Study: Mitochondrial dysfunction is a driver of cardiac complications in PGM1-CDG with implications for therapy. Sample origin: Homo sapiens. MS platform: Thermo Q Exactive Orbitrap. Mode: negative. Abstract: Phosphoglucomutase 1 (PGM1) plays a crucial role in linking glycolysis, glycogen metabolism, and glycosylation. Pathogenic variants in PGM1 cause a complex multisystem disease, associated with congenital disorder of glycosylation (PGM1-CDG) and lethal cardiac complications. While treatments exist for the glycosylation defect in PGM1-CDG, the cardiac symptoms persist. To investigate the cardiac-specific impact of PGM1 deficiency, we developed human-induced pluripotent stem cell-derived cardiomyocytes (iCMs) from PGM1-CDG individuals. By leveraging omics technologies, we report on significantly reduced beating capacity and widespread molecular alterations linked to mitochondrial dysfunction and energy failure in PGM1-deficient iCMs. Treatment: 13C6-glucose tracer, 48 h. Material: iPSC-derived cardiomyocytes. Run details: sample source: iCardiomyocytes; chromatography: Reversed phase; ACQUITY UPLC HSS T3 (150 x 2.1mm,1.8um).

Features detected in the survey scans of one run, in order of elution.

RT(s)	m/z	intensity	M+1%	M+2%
1983	346.285	1.1e6	-	-
1983	115.921	1.6e7	-	-
1987	471.380	7.6e5	27	-
1987	411.359	5.5e5	25	-
1992	346.285	1.1e6	-	-
1992	469.365	5.8e5	-	-
1994	345.282	6.6e6	-	-
1996	528.475	3.1e6	-	-
1996	468.454	1.1e6	30	-
1998	429.370	1.4e6	27	-
1998	529.478	9.8e5	17	-
1999	115.921	1.6e7	-	-
1999	130.944	8.8e6	1	-
1999	564.475	5.7e5	-	-
1999	140.108	4.5e5	-	-
2000	369.348	4.7e5	-	-
2000	705.552	6.3e5	50	-
2001	492.406	8.6e5	-	-
2003	115.921	1.5e7	-	-
2007	452.386	3.8e6	27	-
2007	392.364	2.2e6	29	-
2008	509.433	5.6e5	30	-
2010	75.009	8.4e5	-	-
2010	373.295	7.1e5	20	-
2010	130.944	9.2e6	-	-
2010	346.285	1.2e6	-	-
2010	123.012	9.8e5	-	-
2010	841.499	4.8e5	-	-
2015	817.500	8.9e5	51	29
2018	570.522	4.6e5	-	-
2019	130.944	1.0e7	-	-
2019	75.009	7.7e5	-	-
2021	283.255	8.4e5	-	-
2021	481.331	5.4e5	26	41
2021	567.536	1.6e6	37	12
2021	729.624	6.7e5	51	-
2022	615.539	2.5e6	42	8
2022	629.554	1.1e6	41	-
2022	365.266	1.3e6	22	-
2022	329.269	5.4e5	-	-
2023	343.284	4.8e5	19	-
2026	793.500	7.7e5	54	26
2030	130.944	1.1e7	-	-
2030	346.285	9.9e5	-	-
2031	408.348	7.0e5	32	-
2031	453.369	4.5e5	-	-
2035	346.285	7.4e5	-	-
2036	130.944	8.6e6	-	-
2036	75.009	7.6e5	-	-
2037	141.017	9.8e6	-	-
2039	87.045	1.4e7	-	-
2040	346.286	6.5e5	-	-
2040	542.454	4.6e5	-	-
2044	141.017	1.5e7	-	-
2047	554.446	5.0e5	39	37
2049	578.491	4.7e6	37	7
2049	594.486	1.2e6	-	-
2050	141.017	1.6e7	-	-
2050	650.420	6.0e5	45	-
2056	145.014	8.7e5	-	-
2057	234.976	2.3e6	7	-
2057	169.017	9.9e5	-	-
2057	96.960	1.3e6	-	-
2061	87.045	1.4e7	-	-
2063	87.045	1.3e7	-	-
2063	214.181	1.2e6	-	-
2063	236.971	9.0e5	-	-
2063	134.047	7.8e5	-	-
2064	89.024	2.0e6	-	-
2064	75.009	1.9e6	-	-
2064	117.019	6.0e5	-	-
2065	308.147	7.6e5	-	-
2065	155.002	9.6e5	-	-
2065	134.047	8.1e5	-	-
2065	96.970	7.2e5	-	-
2066	130.944	1.2e7	-	-
2067	94.981	4.6e5	-	-
2070	176.976	5.8e5	-	-
2070	240.122	5.7e5	-	-
2070	127.001	9.2e6	-	-
2070	113.022	5.7e6	4	-
2070	316.978	6.9e5	-	-
2070	195.025	5.6e5	-	-
2071	116.929	6.2e6	-	-
2071	99.006	1.7e6	-	-
2071	185.043	1.0e6	-	-
2071	169.012	1.0e6	-	-
2071	181.009	4.5e6	5	-
2071	204.971	1.2e6	-	-
2071	218.986	9.9e5	-	-
2071	166.994	7.4e5	-	-
2072	87.045	1.3e7	-	-
2072	112.986	8.3e5	-	-
2073	169.048	4.3e6	7	-
2073	249.033	6.5e5	-	-
2073	155.033	5.0e5	-	-
2074	251.051	1.9e6	10	-
2074	235.017	1.6e6	6	-
2074	286.973	4.4e5	-	-
2074	127.001	1.1e7	-	-
2074	303.004	2.4e6	5	4
2074	246.981	1.7e6	-	-
2074	248.997	1.6e6	7	-
2074	317.020	1.5e6	7	-
2074	221.002	7.1e5	-	-
2074	275.010	6.7e5	-	-
2074	288.989	6.3e5	-	-
2074	361.009	5.5e5	-	-
2074	291.043	5.4e5	-	-
2074	328.984	5.3e5	-	-
2074	116.973	4.9e5	-	-
2075	501.019	6.7e5	14	-
2075	75.009	1.5e6	-	-
2075	157.012	1.1e6	-	-
2075	171.028	7.1e5	-	-
2075	239.015	4.4e5	-	-
2077	263.012	8.2e6	6	2
2077	345.014	7.1e6	9	2
2077	209.004	3.4e6	6	-
2077	277.028	2.7e6	7	-
2077	330.999	2.1e6	7	-
2077	359.030	1.0e6	13	-
2077	385.007	8.5e5	-	-
2077	443.013	7.2e5	15	-
2077	373.046	4.8e5	-	-
2077	276.991	4.8e5	-	-
2077	127.001	1.1e7	3	-
2077	130.944	1.0e7	1	-
2077	142.020	6.5e6	-	-
2077	291.007	4.9e6	8	-
2077	427.019	3.0e6	13	-
2077	485.024	2.0e6	-	-
2077	333.054	1.2e6	-	-
2077	509.022	9.1e5	14	-
2077	413.003	8.7e5	12	-
2077	403.021	8.0e5	-	-
2077	583.023	7.4e5	-	-
2077	471.009	6.0e5	-	-
2077	665.025	4.9e5	-	-
2077	441.034	4.7e5	-	-
2078	87.045	1.2e7	-	-
2078	119.035	3.2e6	-	-
2079	415.057	8.1e5	18	-
2079	553.012	4.9e5	-	-
2080	469.029	8.7e6	14	3
2080	142.020	7.5e6	-	-
2080	373.010	3.5e6	11	-
2080	455.013	1.8e6	16	-
2080	567.028	1.4e6	-	-
2080	537.017	9.9e5	-	-
2080	649.030	9.6e5	19	-
2080	619.020	5.4e5	-	-
2080	497.061	5.0e5	20	-
2080	225.024	4.5e5	-	-
2081	551.033	3.4e6	17	4
2081	731.032	6.8e5	24	-
2081	633.035	1.7e6	18	5
2081	715.037	9.7e5	24	-
2082	119.035	3.0e6	-	-
2082	224.023	2.2e6	-	-
2084	116.921	2.5e6	-	-
2084	127.997	4.5e5	-	-
2086	87.045	1.1e7	-	-
2086	116.929	4.0e6	-	-
2089	127.001	8.2e6	-	-
2091	119.035	3.8e6	-	-
2095	320.996	4.9e5	10	-
2096	130.944	7.8e6	-	-
2099	283.028	3.1e6	-	-
2099	202.026	1.6e6	-	-
2099	365.031	1.1e6	11	-
2099	447.034	5.8e5	23	-
2099	269.012	4.5e5	10	-
2100	399.979	6.6e5	-	-
2100	481.983	5.0e5	-	-
2100	285.026	4.4e5	-	-
2101	156.991	1.6e6	-	-
2101	141.020	4.7e5	-	-
2102	203.023	1.7e6	7	-
2103	398.981	6.1e5	8	-
2103	201.025	1.2e7	6	-
2103	119.035	3.2e6	-	-
2104	187.010	8.1e5	-	-
2104	87.045	7.4e6	-	-
2106	221.958	4.7e5	-	-
2107	381.008	5.2e5	-	-
2107	119.035	2.9e6	-	-
2109	345.996	5.4e5	-	-
2109	303.986	6.0e5	-	-
2111	221.958	7.3e5	-	-
2112	235.998	2.1e6	8	-
2112	218.006	1.3e6	-	-
2113	263.993	7.1e6	-	-
2113	299.005	2.4e6	9	-
2113	189.980	5.7e5	-	-
2114	221.983	4.3e6	3	-
2114	314.978	1.8e6	-	-
2115	231.978	8.3e5	21	-
2115	201.957	6.2e5	-	-
2115	87.045	7.0e6	-	-
2116	207.967	2.5e6	-	-
2117	202.987	1.3e6	-	-
2117	218.960	9.5e5	-	-
2117	261.998	4.6e5	-	-
2118	87.045	6.3e6	-	-
2118	249.978	5.3e6	-	-
2118	291.988	1.8e6	8	-
2118	230.980	1.3e6	-	-
2118	264.997	5.6e5	-	-
2118	103.920	5.0e5	-	-
2119	392.964	4.7e5	-	-
2119	87.045	5.9e6	-	-
2120	390.964	5.1e5	-	-
2120	235.963	7.7e5	-	-
2122	393.962	7.6e5	-	-
2124	236.971	6.7e6	-	-
2124	87.045	6.1e6	-	-
2126	119.035	3.2e6	-	-
2127	158.939	5.8e6	-	-
2130	87.045	6.1e6	-	-
2131	254.371	1.5e6	-	-
2136	119.035	2.9e6	-	-
2136	116.929	4.4e6	-	-
2137	115.921	1.0e7	-	-
2137	87.045	5.5e6	-	-
2140	119.035	3.0e6	-	-
2141	115.921	9.7e6	-	-
2143	130.944	4.7e6	-	-
2146	119.035	3.1e6	-	-
2147	115.921	1.1e7	-	-
2147	236.971	8.4e6	-	-
2147	116.929	5.1e6	-	-
2147	130.944	4.8e6	-	-
2147	235.978	8.1e5	-	-
2150	119.035	3.2e6	-	-
2150	236.971	7.4e6	-	-
2151	130.944	4.5e6	-	-
2154	115.921	9.5e6	-	-
2154	235.979	6.8e5	-	-
2155	236.971	7.4e6	-	-
2159	236.971	7.4e6	-	-
2159	235.979	6.4e5	-	-
2161	221.958	2.0e6	-	-
2162	119.035	3.3e6	-	-
2166	235.978	8.5e5	-	-
2170	119.035	2.7e6	-	-
2172	119.035	2.7e6	-	-
2174	235.978	7.6e5	-	-
2180	87.045	3.8e6	-	-
2181	130.944	4.0e6	-	-
2181	119.035	3.3e6	-	-
2182	236.971	8.3e6	-	-
2182	116.929	6.1e6	-	-
2182	221.958	2.1e6	-	-
2185	116.929	6.7e6	-	-
2185	130.944	4.0e6	-	-
2188	115.921	7.9e6	-	-
2189	119.035	2.9e6	-	-
2190	130.944	3.8e6	-	-
2191	235.978	1.1e6	4	-
2194	119.035	3.0e6	-	-
2194	221.958	2.0e6	-	-
2194	87.045	3.8e6	-	-
2197	236.971	7.2e6	-	-
2197	130.944	3.9e6	-	-
2199	141.017	1.4e7	-	-
2200	141.017	1.4e7	-	-
2202	87.045	3.9e6	-	-
2202	116.929	7.1e6	-	-
2202	130.944	3.8e6	-	-
2202	119.035	3.6e6	-	-
2202	221.958	2.2e6	-	-
2203	254.371	8.0e5	-	-
2204	116.929	6.2e6	-	-
2205	221.958	1.9e6	-	-
2205	116.929	6.7e6	-	-
2206	130.944	3.6e6	-	-
2206	119.035	2.9e6	-	-
2207	254.371	7.7e5	-	-
2209	221.958	2.1e6	-	-
2210	116.929	6.8e6	-	-
2213	130.944	3.4e6	-	-
2216	130.944	3.7e6	-	-
2218	221.958	2.6e6	-	-
2218	116.929	7.3e6	-	-
